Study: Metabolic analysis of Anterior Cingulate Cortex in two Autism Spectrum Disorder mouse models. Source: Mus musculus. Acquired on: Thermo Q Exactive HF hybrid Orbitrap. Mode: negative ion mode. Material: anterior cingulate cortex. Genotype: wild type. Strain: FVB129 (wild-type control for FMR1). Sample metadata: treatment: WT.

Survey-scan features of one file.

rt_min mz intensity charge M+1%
15.48 274.9723 1.9e5 - -
15.48 459.1376 1.8e5 - -
15.48 285.9558 1.6e5 - -
15.48 197.6358 1.3e5 - -
15.48 399.1705 1.3e5 - -
15.48 983.5443 1.2e5 1 95
15.48 197.6407 1.2e5 - -
15.48 341.2237 1.2e5 - -
15.48 265.1263 1.0e5 - -
15.48 236.9778 9.8e4 - -
15.50 337.2733 1.0e6 1 24
15.50 589.5188 8.9e5 1 38
15.50 284.9437 5.2e5 - -
15.50 281.5995 5.0e5 - -
15.50 473.1530 4.9e5 1 42
15.50 459.2272 4.8e5 - -
15.50 460.2259 3.9e5 - -
15.50 249.1865 3.4e5 - -
15.50 381.2627 2.9e5 - -
15.50 402.3092 2.8e5 - -
15.50 393.2684 2.6e5 - -
15.50 381.1595 2.5e5 - -
15.50 417.2813 2.2e5 - -
15.50 530.3260 2.1e5 - -
15.50 443.3386 2.1e5 - -
15.50 387.2965 2.0e5 - -
15.50 284.7067 1.9e5 - -
15.50 281.8325 1.8e5 - -
15.50 910.5509 1.5e5 - -
15.50 398.2146 1.2e5 - -
15.50 338.2083 1.1e5 - -
15.50 220.1793 1.0e5 - -
15.50 268.0136 1.0e5 - -
15.50 134.9931 1.0e5 - -
15.50 207.0314 1.0e5 - -
15.51 898.5108 5.1e5 1 67
15.51 636.3898 4.6e5 1 37
15.51 284.9352 3.5e5 - -
15.51 281.6082 3.3e5 - -
15.51 302.2942 2.0e5 - -
15.51 905.5046 1.8e5 - -
15.51 218.9585 1.8e5 - -
15.51 929.5033 1.7e5 - -
15.51 902.5416 1.2e5 - -
15.51 670.3728 1.2e5 - -
15.53 842.5941 7.4e5 1 49
15.53 622.3737 3.4e5 1 40
15.53 383.1900 2.8e5 - -
15.53 830.5205 2.6e5 1 55
15.53 660.3895 2.3e5 - -
15.53 764.3288 1.8e5 - -
15.53 736.4922 1.3e5 - -
15.54 949.5311 3.9e5 1 45
15.54 369.3020 1.1e5 - -
15.54 143.9255 1.1e5 - -
15.56 229.9428 1.1e5 - -
15.56 670.4103 1.1e5 - -
15.58 115.9248 1.6e5 - -
15.58 407.3542 1.2e5 - -
15.58 239.0342 9.5e4 - -
15.59 309.1840 4.1e5 - -
15.59 888.6250 3.6e5 1 60
15.59 161.9361 2.9e5 - -
15.59 804.6145 2.8e5 - -
15.59 445.2406 1.7e5 - -
15.59 844.6035 1.3e5 - -
15.59 488.2510 1.2e5 - -
15.61 788.5472 8.3e5 - -
15.61 311.2965 4.6e5 1 21
15.61 1063.0294 2.6e5 - -
15.61 391.2840 2.4e5 - -
15.61 786.5052 1.5e5 - -
15.61 881.5011 1.4e5 - -
15.61 217.8543 1.1e5 - -
15.61 371.2978 1.0e5 - -
15.61 904.5569 9.7e4 - -
15.61 224.0282 9.2e4 - -
15.62 415.3055 3.2e5 - -
15.62 239.0602 3.2e5 - -
15.62 862.5630 2.5e5 1 54
15.62 409.2063 2.4e5 - -
15.62 230.9392 1.6e5 - -
15.62 714.4012 1.6e5 - -
15.62 716.4157 1.5e5 - -
15.62 363.2889 1.5e5 - -
15.62 414.3090 1.5e5 - -
15.62 304.0532 1.3e5 - -
15.62 634.3740 1.3e5 - -
15.62 857.6945 1.2e5 - -
15.62 852.5041 1.0e5 - -
15.62 928.5676 9.6e4 - -
15.64 912.5746 5.7e5 1 57
15.64 848.5691 3.7e5 1 50
15.64 427.3229 3.5e5 1 35
15.64 932.5872 1.4e5 - -
15.66 789.5510 4.1e5 - -
15.66 736.5755 2.4e5 1 48
15.66 950.4722 1.7e5 - -
15.66 163.8408 1.3e5 - -
15.66 165.8378 1.1e5 - -
15.66 1111.9944 1.1e5 2 147
15.66 765.3252 1.1e5 - -
15.66 1064.5324 9.6e4 - -
15.67 951.4709 5.1e5 1 58
15.67 856.5107 4.3e5 - -
15.67 760.5167 4.3e5 1 53
15.67 794.5006 3.4e5 1 45
15.67 770.4999 1.3e5 - -
15.67 208.6328 1.1e5 - -
15.67 925.4783 1.0e5 2 94
15.67 840.5379 9.7e4 - -
15.67 889.5110 9.2e4 - -
15.69 770.9256 3.0e5 1 50
15.69 393.2688 1.2e5 - -
15.69 935.4604 1.0e5 - -
15.71 1063.5309 3.1e5 - -
15.71 931.4975 3.0e5 2 97
15.71 343.1409 2.8e5 - -
15.71 1064.0324 1.9e5 - -
15.71 243.9585 1.4e5 - -
15.71 773.5880 1.4e5 1 54
15.71 724.5315 1.3e5 1 54
15.71 1084.0357 1.1e5 - -
15.72 1091.9905 5.5e5 1 38
15.72 800.9363 3.3e5 2 83
15.72 115.9230 1.9e5 - -
15.72 208.9220 1.5e5 - -
15.72 795.5646 9.5e4 - -
15.74 814.5260 3.1e5 1 41
15.74 745.3713 2.7e5 - -
15.74 838.5230 2.6e5 1 56
15.74 771.4286 2.2e5 2 68
15.74 817.6461 1.4e5 1 57
15.74 310.0249 9.9e4 - -
15.75 708.6851 2.1e5 - -
15.75 796.5148 1.8e5 - -
15.75 820.5169 1.4e5 1 52
15.77 933.5381 2.7e5 1 51
15.77 799.6521 1.7e5 - -
15.77 115.8994 1.5e5 - -
15.77 915.5215 1.0e5 - -
15.77 129.0214 9.6e4 - -
15.79 335.2964 9.0e5 1 25
15.79 297.2806 7.5e5 1 20
15.79 896.5679 1.8e5 1 55
15.80 1091.4899 5.6e5 - -
15.80 267.2698 2.7e5 - -
15.80 401.3280 2.6e5 - -
15.80 499.2536 1.3e5 - -
15.80 864.5448 1.2e5 - -
15.82 805.6113 4.7e5 1 48
15.82 798.6489 3.6e5 - -
15.82 381.3171 2.3e5 - -
15.82 866.4669 1.8e5 1 61
15.82 861.5486 1.2e5 - -
15.82 191.6355 1.0e5 - -
15.82 765.5696 9.4e4 - -
15.83 838.5641 3.6e5 1 48
15.83 846.5532 2.1e5 1 51
15.83 858.6691 1.9e5 1 43
15.83 709.0197 1.5e5 - -
15.83 775.5984 1.3e5 - -
15.83 477.3592 9.2e4 - -
15.85 644.5041 4.8e5 1 45
15.85 1092.4907 3.7e5 1 28
15.85 715.5769 1.2e5 - -
15.85 749.4316 1.1e5 - -
15.87 1090.9892 3.4e5 - -
15.87 647.3313 2.5e5 1 61
15.87 1256.9319 1.8e5 - -
15.87 435.1340 1.5e5 - -
15.87 225.0028 9.5e4 - -
15.88 812.5084 2.8e5 1 40
15.88 708.3516 1.9e5 - -
15.88 681.4231 1.0e5 1 63
15.90 778.5622 6.4e5 1 51
15.90 718.5411 4.0e5 1 48
15.90 888.5784 3.1e5 1 60
15.90 822.6164 2.5e5 - -
15.90 729.4711 1.2e5 - -
15.90 898.5820 9.3e4 - -
15.91 323.2962 3.0e5 - -
15.91 198.1445 2.4e5 - -
15.91 874.5819 2.2e5 1 55
15.91 906.5717 1.8e5 1 58
15.91 770.5336 1.4e5 - -
15.91 752.5639 1.3e5 - -
15.91 198.3955 1.0e5 - -
15.91 198.1504 9.2e4 - -
15.93 647.4675 8.3e5 1 35
15.93 732.5572 2.9e5 1 41
15.93 864.5059 2.9e5 1 65
15.93 811.5353 2.1e5 - -
15.93 931.5193 2.0e5 1 60
15.93 842.5554 1.3e5 1 71
15.95 688.4064 2.7e5 - -
15.95 792.4899 1.5e5 1 39
15.95 830.5936 1.4e5 - -
15.95 431.2191 1.3e5 - -
15.95 706.4805 1.1e5 - -
15.95 683.4191 1.0e5 - -
15.95 897.6451 9.6e4 - -
15.95 792.1893 9.5e4 - -
15.96 872.5687 2.9e5 1 45
15.96 880.5007 2.7e5 - -
15.96 361.3121 1.1e5 - -
15.99 797.5368 3.2e5 - -
15.99 747.4981 2.4e5 - -
15.99 826.4902 1.3e5 - -
15.99 804.5283 1.2e5 - -
15.99 324.0405 9.7e4 - -
15.99 878.5953 9.3e4 - -
16.01 869.6140 4.6e5 1 29
16.01 810.5312 4.4e5 - -
16.01 908.6064 3.5e5 1 55
16.01 896.6426 1.8e5 - -
16.01 773.5375 1.6e5 - -
16.03 786.5317 8.8e5 1 43
16.04 748.5020 1.1e5 - -
16.06 336.3280 8.3e5 1 21
16.06 702.5459 9.8e4 - -
16.07 627.3829 5.5e5 1 37
16.07 281.0302 1.0e5 - -
16.07 411.3853 9.2e4 - -
16.09 671.3884 2.0e5 - -
16.09 687.3522 1.2e5 - -
16.11 465.3080 2.4e5 - -
16.11 881.5163 2.1e5 - -
16.11 675.4900 1.8e5 - -
16.11 771.4816 1.2e5 - -
16.11 783.4030 1.2e5 - -
16.11 180.9958 1.0e5 - -
16.12 661.3596 3.0e5 1 49
16.12 778.5069 2.5e5 1 50
16.12 200.9896 1.8e5 - -
16.12 415.1820 1.6e5 - -
16.12 739.3960 1.4e5 1 73
16.12 679.4093 1.4e5 - -
16.12 124.0119 1.0e5 - -
16.12 419.3028 9.9e4 - -
16.12 782.4052 9.7e4 - -
16.12 457.2347 9.2e4 - -
16.14 699.4989 7.8e5 1 50
16.14 605.4284 7.5e5 - -
16.14 699.4197 6.4e5 1 50
16.14 794.5487 6.1e5 1 48
16.14 822.5324 4.3e5 1 47
16.14 900.5986 3.3e5 - -
16.14 798.5296 2.8e5 1 61
16.14 665.3950 2.7e5 1 51
16.14 562.4234 2.1e5 1 36
16.14 701.3661 2.0e5 1 45
16.14 723.4182 1.7e5 1 60
16.14 856.6101 1.6e5 1 41
16.14 868.5741 1.6e5 - -
16.14 865.5765 1.5e5 - -
16.14 933.5901 1.5e5 - -
16.14 688.3755 1.4e5 1 59
16.14 441.2173 1.4e5 - -
16.14 226.1819 1.3e5 - -
16.14 392.2352 1.3e5 - -
16.14 619.4444 1.2e5 - -
16.14 733.4987 1.1e5 - -
16.14 635.4226 1.0e5 - -
16.14 1433.0621 9.9e4 - -
16.14 585.3797 9.7e4 - -
16.14 380.2169 9.4e4 - -
16.15 744.5569 7.0e5 1 50
16.15 758.5727 5.1e5 1 47
16.15 911.6164 4.0e5 1 57
16.15 853.5966 3.1e5 - -
16.15 204.8993 2.4e5 - -
16.15 182.9791 2.0e5 - -
16.15 755.4850 1.8e5 1 54
16.15 259.9998 1.8e5 - -
16.15 313.0793 1.6e5 - -
16.15 725.3087 1.5e5 1 73
16.15 780.5196 1.2e5 - -
16.15 838.6429 1.2e5 - -
16.15 350.2269 9.8e4 - -
16.17 593.4109 7.4e5 1 48
16.17 204.6483 4.8e5 - -
16.17 697.4223 2.7e5 - -
16.17 916.5937 2.2e5 1 60
16.17 728.5266 2.1e5 - -
16.17 204.6544 1.8e5 - -
16.17 232.0049 1.6e5 - -
16.17 297.0480 1.4e5 - -
16.17 635.4577 1.2e5 - -
16.17 489.1667 1.1e5 - -
16.17 819.1667 1.1e5 3 134
16.17 204.1246 1.0e5 - -
16.19 640.4006 9.7e5 1 48
16.19 699.3660 5.9e5 - -
16.19 487.1689 5.7e5 - -
16.19 862.4360 3.2e5 1 54
16.19 653.4134 3.2e5 1 55
16.19 932.5875 2.9e5 - -
16.19 536.5062 2.9e5 1 29
16.19 596.5273 2.6e5 1 43
16.19 732.4951 2.3e5 - -
16.19 917.5397 1.8e5 1 64
16.19 260.9565 1.7e5 - -
16.19 257.1764 1.1e5 - -
16.19 190.6276 1.1e5 - -
16.19 757.4433 1.1e5 - -
16.20 561.4207 4.6e5 - -
16.20 890.5252 3.5e5 1 62
16.20 550.4043 2.7e5 - -
16.20 990.5429 1.7e5 - -
16.20 773.6192 1.5e5 - -
16.20 925.5775 9.8e4 - -
16.20 405.2124 9.4e4 - -
16.22 606.4304 3.1e5 - -
16.22 621.4425 2.0e5 1 43
16.22 759.3897 1.3e5 - -
16.22 485.2253 1.1e5 - -
16.22 884.6844 1.1e5 - -
16.23 862.6199 5.9e5 - -
16.23 700.3674 3.0e5 - -
16.23 713.3789 2.0e5 1 59
16.23 604.4316 1.8e5 - -
16.23 501.1842 1.8e5 - -
16.23 776.4891 1.7e5 - -
16.23 913.6192 1.7e5 - -
16.23 701.4201 1.3e5 - -
16.23 649.4365 1.3e5 - -
16.23 711.4384 1.0e5 - -
16.23 675.3763 9.4e4 - -
16.25 851.5960 7.5e5 1 67
16.25 824.6638 2.8e5 1 49
16.25 911.5619 1.9e5 - -
16.25 989.5402 1.9e5 - -
16.25 591.4134 1.9e5 - -
16.25 698.4229 1.7e5 - -
16.25 901.5996 1.6e5 - -
16.25 706.6364 1.4e5 - -
16.25 865.6143 1.2e5 1 67
16.26 778.5789 7.6e5 1 55
16.26 701.5121 2.8e5 1 34
16.26 874.4725 2.6e5 1 65
16.26 867.5248 2.1e5 - -
16.26 488.1701 2.0e5 - -
16.26 983.5480 1.6e5 1 89
16.26 1297.2725 1.6e5 2 198
16.26 610.4010 1.6e5 - -
16.26 896.5656 1.5e5 - -
16.26 832.6095 1.4e5 - -
16.26 991.5404 1.3e5 - -
16.26 771.3509 1.2e5 1 54
16.26 822.5758 1.2e5 - -
16.26 807.5036 1.0e5 - -
16.28 838.5395 4.6e5 1 63
16.28 863.6234 3.2e5 - -
16.28 115.8995 1.2e5 - -
16.28 971.5830 1.1e5 1 97
16.28 796.6340 1.1e5 - -
16.31 884.6041 6.9e5 1 50
16.31 806.5009 1.9e5 - -
16.31 849.6383 1.4e5 - -
16.31 174.9345 1.1e5 - -
16.31 939.4900 1.0e5 - -
16.31 723.4984 9.8e4 - -
16.31 796.5128 9.6e4 - -
16.34 854.5963 2.4e5 1 47
16.34 363.3274 1.7e5 - -
16.34 681.4234 9.3e4 - -
16.36 814.5626 1.6e5 - -
16.36 914.5793 1.4e5 - -
16.36 302.2914 1.3e5 - -
16.36 844.5662 9.4e4 - -
16.38 153.0160 5.2e5 - -
16.38 181.0350 2.6e5 - -
16.38 938.4863 1.4e5 - -
16.38 602.5340 1.4e5 - -
16.38 830.5574 1.0e5 - -
16.39 694.4737 6.0e5 1 51
16.39 598.4986 4.6e5 1 38
16.39 588.5183 4.0e5 1 41
16.39 608.5264 3.1e5 1 44
16.39 625.5176 2.4e5 1 52
16.39 325.3120 1.7e5 - -
16.39 662.4481 1.6e5 - -
16.39 663.4521 1.2e5 - -
16.39 864.5058 9.7e4 - -
16.39 874.5811 9.4e4 - -
16.39 878.5567 9.3e4 - -
16.41 115.9436 1.3e5 - -
16.41 854.5544 1.1e5 - -
16.42 882.5290 4.7e5 - -
16.42 435.1340 1.4e5 - -
16.42 888.6267 1.2e5 - -
16.42 887.5693 9.2e4 - -
16.44 928.4728 1.2e5 2 121
16.44 690.4808 9.5e4 - -
16.44 946.4434 9.2e4 - -
16.46 769.5048 8.1e5 1 48
16.46 108.9966 5.4e5 - -
16.46 761.5837 4.8e5 1 50
16.46 649.5545 3.5e5 1 39
